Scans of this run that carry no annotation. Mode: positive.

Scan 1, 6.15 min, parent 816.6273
783.568=118 758.566=9999 184.073=1434

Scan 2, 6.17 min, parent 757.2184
186.078=588 185.078=1976 184.072=9999
124.999=434

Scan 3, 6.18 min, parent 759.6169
757.146=2160 576.504=282 503.330=226
497.341=486 496.339=343 185.074=4648
184.961=521 184.857=691 184.072=9999
166.063=218 125.000=1198 86.098=509

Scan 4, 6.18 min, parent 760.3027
758.143=651 497.342=159 186.077=2194
185.076=4669 184.073=9999 125.000=567
86.098=261

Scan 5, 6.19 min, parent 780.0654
760.575=3145 759.569=7466 758.564=6272
721.473=9999 597.483=7282 575.502=1716
185.077=369 184.073=3674 146.982=708

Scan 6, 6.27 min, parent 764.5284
764.539=8197 623.501=2201 579.533=9999
340.285=150 327.289=153 253.252=101
184.073=153

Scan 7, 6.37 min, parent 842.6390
842.638=2148 784.586=9999 184.074=1063

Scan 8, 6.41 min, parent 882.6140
865.578=1384 824.599=132 822.532=318
809.579=171 784.580=193 767.575=179
626.310=123 605.548=9999

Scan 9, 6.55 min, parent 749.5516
744.603=331 731.516=602 608.509=3618
509.292=701 508.275=452 386.277=9999
385.274=5935 365.264=2880 364.261=4835
280.276=266 279.269=358 267.291=236
266.283=292 185.075=266 184.073=670

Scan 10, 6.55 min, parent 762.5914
762.588=9999 760.156=304 497.341=51
186.078=889 185.076=1509 184.073=2524
125.001=182 86.098=72

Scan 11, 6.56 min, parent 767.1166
765.080=102 762.586=310 757.621=239
708.521=131 708.494=382 707.506=111
626.519=9999 625.518=2290 582.547=311
581.539=244 580.557=108 526.324=154
342.324=101 342.304=104 341.307=250
339.288=124 185.072=192 184.074=1536

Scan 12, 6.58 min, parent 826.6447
826.645=9999 808.639=125 768.588=3413
767.495=70 766.594=814 725.539=85
724.543=68 641.562=154 641.530=202
627.550=132 627.530=53 577.511=61
185.076=203 184.073=1770

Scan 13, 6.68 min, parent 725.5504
723.211=286 707.517=908 584.509=5751
583.508=545 485.286=1004 484.277=652
438.298=266 365.264=4687 364.261=5941
362.277=9999 361.274=7917 280.271=386
279.270=470 269.224=325 267.288=267
266.284=367 204.182=275 203.179=498

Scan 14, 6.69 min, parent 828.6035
828.610=9999 786.595=68 772.583=333
770.599=2737 769.505=168 184.073=1363

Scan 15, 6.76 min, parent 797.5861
790.607=192 789.636=176 789.600=263
788.599=173 787.601=1599 786.598=9999
750.506=147 749.505=1268 625.516=1056
603.522=111 502.320=146 186.078=110
185.077=446 184.074=3568 146.982=144

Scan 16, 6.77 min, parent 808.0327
788.602=5058 787.602=9999 786.597=6533
749.503=1205 625.514=1096 603.538=361
185.077=413 184.074=4277

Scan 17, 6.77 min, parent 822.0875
822.096=2034 814.609=589 812.602=490
811.609=2658 811.587=1896 810.696=391
810.595=9999 788.581=386 774.521=478
774.499=861 650.497=438 649.534=876
649.515=1076 649.499=394 526.333=552
506.363=619 185.079=625 184.072=4383

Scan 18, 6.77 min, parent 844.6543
786.597=9999 184.074=1315

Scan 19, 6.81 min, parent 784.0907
782.093=107 766.625=145 760.602=191
760.581=161 185.076=824 184.073=9999
125.001=256

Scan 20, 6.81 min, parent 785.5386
767.621=300 186.077=715 185.075=1783
184.073=9999

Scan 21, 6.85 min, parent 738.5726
720.534=539 597.523=3654 484.282=986
452.314=315 378.277=6386 361.274=9999
293.283=400 280.300=389 269.224=360
203.178=447

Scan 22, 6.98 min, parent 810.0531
810.063=544 807.971=213 807.634=142
807.621=178 806.546=178 787.597=517
786.610=807 785.586=316 784.578=456
750.510=472 750.487=171 651.534=160
627.518=125 626.517=532 604.524=231
184.073=9999 124.999=227 86.097=173

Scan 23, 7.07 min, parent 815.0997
815.105=735 807.648=478 807.612=478
798.594=760 786.591=566 785.606=848
784.589=1804 770.599=466 762.601=464
755.451=523 722.525=1084 630.544=647
598.556=986 579.549=863 186.077=1376
185.076=2957 184.074=9999 125.002=413

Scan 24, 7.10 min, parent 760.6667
758.204=483 742.625=973 185.076=2984
184.073=9999 125.000=349 86.098=116

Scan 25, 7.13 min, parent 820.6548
762.595=9999 761.531=4241 760.531=583
637.539=516 635.586=547 184.073=7233

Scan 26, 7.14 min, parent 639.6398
639.633=9999 622.306=465 566.252=217
552.550=192 552.531=481 534.520=1082
516.521=80 510.189=119 509.161=63
264.267=528 88.113=3430

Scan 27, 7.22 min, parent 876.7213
820.621=180 816.508=158 789.619=9999
788.617=1346 184.073=827

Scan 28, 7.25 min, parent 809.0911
785.647=1650 784.635=2005 784.594=1815
783.633=1940 774.580=1149 750.568=3016
749.564=9999 748.548=2485 722.555=662
721.553=1239 650.578=657 626.573=1742
625.574=6594 624.568=2439 580.547=886
580.528=920 579.529=667 184.073=2923

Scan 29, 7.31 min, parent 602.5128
602.518=9999 584.565=206 525.213=439
441.318=89 420.401=87 369.354=102
262.257=138 102.131=86 88.113=4780
88.079=130

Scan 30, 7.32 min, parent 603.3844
543.424=593 413.269=517 279.115=850
213.137=557 89.117=2384 88.114=9999
84.081=117 59.071=196

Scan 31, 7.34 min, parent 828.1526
828.142=7367 822.655=9999 821.647=9174
820.626=739 809.664=648 796.663=514
795.626=5214 775.573=1902 774.610=591
774.576=1568 769.579=632 763.587=1929
762.575=2005 677.555=553 650.586=1266
644.591=1426 185.078=758 184.073=2489

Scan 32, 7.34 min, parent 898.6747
840.748=109 840.639=9999 839.635=605
815.654=201 814.627=107 811.666=7973
811.574=339 799.677=106 797.644=106
797.617=132 715.575=125 601.513=115
599.501=202 184.072=1914

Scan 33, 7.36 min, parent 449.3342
449.336=9999 419.812=117 419.311=1268
410.309=168 350.347=186 162.942=77
59.064=5908

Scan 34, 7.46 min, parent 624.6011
624.602=9999 607.550=166 606.583=166
589.557=117 589.503=78 575.549=231
566.572=92 548.537=504 537.523=89
463.372=104 379.295=106 379.273=162
338.266=89 327.254=554 309.275=102
263.232=78 88.112=117 59.064=1222

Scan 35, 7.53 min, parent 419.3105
419.311=9999 410.322=1305 410.301=1207
401.332=1019 299.160=352 275.164=787
262.256=1083 184.078=552 167.037=263
162.946=903 149.023=2058 127.148=688
89.124=128 88.114=382 85.104=125
84.077=124 71.087=449 57.075=154

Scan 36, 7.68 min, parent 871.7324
871.729=2379 813.680=9999 812.560=187
811.653=295 184.073=1289

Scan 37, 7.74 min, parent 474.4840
474.483=9999 457.463=2549 444.817=464
414.273=1777 289.270=1438 275.259=2330
261.245=356 107.071=3801 89.061=1214
88.113=52

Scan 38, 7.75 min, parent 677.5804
677.580=7109 617.185=3266 617.163=1661
616.162=116 579.531=9999 417.330=286
383.319=183 95.089=182 59.075=179
59.063=962

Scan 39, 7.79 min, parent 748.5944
748.584=6230 731.489=176 607.561=9999
549.443=115 549.433=172 460.309=140
311.293=1617 184.078=213

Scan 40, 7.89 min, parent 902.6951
902.690=9999 844.669=238 840.664=77
840.628=82 824.666=67 823.660=303
815.703=105 802.690=132 801.680=1523
603.532=70 184.073=890

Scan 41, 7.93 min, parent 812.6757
802.698=1074 801.680=9999 799.639=432
794.676=9984 764.594=2569 671.612=681
650.634=687 640.603=1409 632.624=3454
631.611=1229 630.617=620 627.536=4103
614.614=1184 613.610=567 265.272=687
264.271=1040 185.077=598 184.073=7126

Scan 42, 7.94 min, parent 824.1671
824.162=2071 765.592=9999 764.587=8298
641.602=4249 640.599=5024 619.604=434
579.527=445

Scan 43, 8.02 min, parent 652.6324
652.629=9999 643.522=243 643.507=782
635.527=482 634.608=991 617.606=317
617.563=264 616.609=211 616.576=238
576.589=255 575.498=790 519.439=1634
435.345=2073 379.287=1648 355.283=3114
263.238=293 88.111=566 59.065=380

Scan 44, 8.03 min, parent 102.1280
102.130=9999 84.084=93 74.099=239
72.084=110 61.066=54 60.085=3481
60.048=4851 59.903=120 58.068=411
57.074=102 53.006=81

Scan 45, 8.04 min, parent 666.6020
666.595=9999 649.545=182 648.607=425
642.588=363 631.517=180 631.489=180
621.614=475 603.603=176 603.583=812
602.603=234 579.592=143 579.404=172
569.555=228 429.363=148 369.352=1610
327.232=173 311.300=252 88.114=1148

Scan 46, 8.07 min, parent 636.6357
636.639=9999 619.607=233 619.534=466
618.618=4104 601.513=787 600.614=594
583.606=113 563.396=167 339.289=172
339.276=129 337.268=322 310.317=165
282.288=79 282.271=315 264.269=1957
252.272=502 246.086=73 59.063=1037

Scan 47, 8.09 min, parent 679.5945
679.590=9999 603.594=621 602.596=965
602.484=207 581.540=508 518.433=576
384.322=275 383.329=110 382.305=110
381.301=302 381.282=110 380.285=274
379.279=274 369.354=158 262.254=471
102.128=355 60.070=120 59.064=3960

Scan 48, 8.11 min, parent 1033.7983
1000.780=423 975.758=313 973.632=417
957.730=620 839.680=1388 838.681=3403
838.651=903 837.693=773 837.670=1725
643.605=777 643.577=2656 643.526=9999
643.496=1017 642.586=2131 633.620=420
632.645=420 414.264=635 413.263=3928

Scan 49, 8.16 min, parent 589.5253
589.529=9999 370.358=96 221.113=58
59.063=2905

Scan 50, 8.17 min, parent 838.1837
838.181=3023 779.610=9999 778.607=8629
655.618=4440 654.615=5873

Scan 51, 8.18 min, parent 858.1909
858.181=5954 841.606=542 840.708=433
839.678=2093 838.710=784 838.682=3361
837.681=9999 816.714=551 815.714=2116
815.689=3094 793.574=859 778.607=2067
717.613=550 655.615=446 654.604=549
474.363=556 385.274=855 184.074=2239

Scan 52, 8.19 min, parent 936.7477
936.747=2866 878.697=9999 876.663=120
851.675=1495 838.681=303 837.673=128
184.073=611

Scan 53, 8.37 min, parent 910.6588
910.658=9999 854.683=181 852.735=262
852.696=976 851.659=71 850.654=179
850.624=171 850.557=83 834.673=58
815.348=104 793.630=355 730.594=76
552.388=180 492.373=1097 432.352=224
413.266=58 184.072=86

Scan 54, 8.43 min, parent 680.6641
680.665=9999 678.485=64 663.452=1041
662.647=89 622.608=86 607.392=278
604.601=341 603.540=119 551.333=206
547.473=88 519.442=403 495.269=103
463.379=551 383.316=665 381.302=426
264.269=93 59.064=1194

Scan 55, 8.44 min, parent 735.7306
735.732=9999 648.628=853 630.615=2137
612.606=159 282.280=61 264.268=287
88.114=3191

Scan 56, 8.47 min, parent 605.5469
605.548=9999 587.595=2341 575.590=530
549.255=432 335.176=725 297.124=397
283.277=491 282.278=716 279.115=626
271.204=399 265.272=3809 264.269=4677
253.276=440 252.266=464 250.254=379
237.241=1594 236.237=2378 223.049=412

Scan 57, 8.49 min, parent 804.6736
804.679=9999 802.101=56 786.623=111
745.505=54 745.475=72 744.545=72
744.448=54 703.571=140 703.550=206
621.476=156 605.559=65 414.269=4775
413.266=4440 401.286=152 369.351=891
301.135=137 243.208=72 184.074=1057

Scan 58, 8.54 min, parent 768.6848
768.685=9999 751.530=129 709.530=107
708.549=61 706.614=122 692.538=109
686.581=121 670.586=104 627.530=628
579.535=623 495.377=59 467.382=70
389.297=268 363.288=145 308.293=161
282.278=309 184.073=303 88.113=1346

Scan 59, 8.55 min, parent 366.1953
366.199=2780 348.326=107 331.247=232
324.203=244 283.175=131 283.141=121
282.181=265 279.183=209 279.093=9999
278.210=123 265.171=127 241.115=112
238.158=127 223.105=135 201.044=861
127.086=146 88.113=4770 84.081=119

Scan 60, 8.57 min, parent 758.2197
758.218=9999 756.157=75 755.811=78
673.629=93 503.108=1080 429.090=679
415.038=407 355.068=300 341.017=541
326.969=96 295.105=80 281.051=1225
266.997=80 221.084=250 207.031=104
184.074=763 147.063=104

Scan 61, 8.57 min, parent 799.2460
799.248=9999 781.579=474 739.418=318
737.440=301 737.420=381 695.610=370
409.328=331 408.317=709 392.288=6563
391.284=7745 280.162=597 279.157=1064
262.152=265 184.072=1039 167.037=650
150.027=408 149.022=2625 59.062=880

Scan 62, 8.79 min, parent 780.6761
780.676=9999 763.633=505 745.625=4949
727.605=212 721.471=556 715.579=226
597.487=680 575.502=163 481.390=212
475.333=1091 474.332=560 473.336=201
223.049=517 222.050=311 221.046=184
184.075=322 102.129=745 88.114=348

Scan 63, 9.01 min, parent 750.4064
750.406=1874 709.379=9999 693.344=108
310.310=287 88.113=338

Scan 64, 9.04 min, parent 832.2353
832.236=9999 815.686=77 773.524=116
772.606=182 689.560=221 649.530=67
577.132=93 575.485=73 503.108=343
489.056=88 429.089=364 415.040=188
355.070=1886 341.020=191 295.102=102
281.051=564 267.003=73 221.082=339

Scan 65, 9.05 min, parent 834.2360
834.238=9999 817.685=205 799.680=144
747.499=129 689.558=157 617.512=151
561.446=142 503.099=134 431.085=170
417.030=109 357.066=586 356.071=388
355.068=724 283.045=175 281.050=278
223.085=123 221.083=235 184.073=273

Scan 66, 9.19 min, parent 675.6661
675.662=921 658.637=709 642.664=1492
642.284=384 642.087=152 641.685=144
640.625=9999 638.586=254 360.350=3459
281.283=202

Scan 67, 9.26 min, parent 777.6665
777.672=9999 759.627=161 759.565=114
717.605=128 717.447=111 709.398=98
709.363=201 681.641=96 678.669=342
676.676=116 660.662=1102 642.616=105
641.634=537 640.618=89 616.175=103
264.271=110 88.113=128 59.062=768

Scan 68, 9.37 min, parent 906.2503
906.258=9999 889.227=127 870.740=96
870.713=72 869.733=74 846.547=65
503.104=129 489.055=63 429.089=1545
415.034=114 369.122=59 355.070=1030
341.018=399 295.102=108 281.050=354
267.001=74 221.084=314 207.031=95

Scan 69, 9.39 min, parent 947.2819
947.285=9999 917.187=81 912.574=96
911.715=101 887.623=99 887.597=189
887.562=129 884.564=119 880.527=79
862.587=406 862.474=78 840.529=87
822.522=91 804.558=142 780.572=74
717.601=125 680.622=170 59.062=335

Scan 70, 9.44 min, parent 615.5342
615.536=9999 598.394=488 580.395=309
580.368=858 564.355=169 564.333=237
557.168=336 550.335=368 522.248=130
295.028=98 282.019=144 281.025=143
281.010=191 277.218=190 113.060=136
100.111=171 88.111=54

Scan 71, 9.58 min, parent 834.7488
834.745=9999 817.691=227 603.537=127
577.519=231 575.500=224 561.450=57
549.487=336 547.469=117 535.335=52
523.470=1066 521.454=140 184.074=58
88.113=1169

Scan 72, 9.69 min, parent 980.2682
980.270=9999 963.732=3244 920.586=72
898.713=62 822.679=105 655.500=295
503.106=789 429.086=880 415.032=112
400.981=92 355.069=616 347.254=102
341.017=248 295.103=131 291.228=241
281.050=467 221.086=208 207.034=73

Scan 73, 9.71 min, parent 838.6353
838.632=9999 821.594=149 803.587=109
791.552=1027 779.587=50 779.533=50
773.542=1107 761.509=1343 579.534=206
575.498=52 565.477=79 551.503=72
521.262=115 116.142=52 88.114=55

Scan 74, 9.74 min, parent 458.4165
458.420=6806 441.314=1124 398.295=1234
315.176=122 132.140=158 102.131=382
89.118=259 88.114=9999

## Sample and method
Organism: Homo sapiens
Study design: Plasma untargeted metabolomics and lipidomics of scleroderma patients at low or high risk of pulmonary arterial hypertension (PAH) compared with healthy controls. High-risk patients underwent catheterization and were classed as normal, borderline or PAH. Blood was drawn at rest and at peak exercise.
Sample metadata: material: plasma; method: reversed-phase LC-MS, positive mode, QTOF; treatment: peak exercise; clinical group: healthy control
Dataset: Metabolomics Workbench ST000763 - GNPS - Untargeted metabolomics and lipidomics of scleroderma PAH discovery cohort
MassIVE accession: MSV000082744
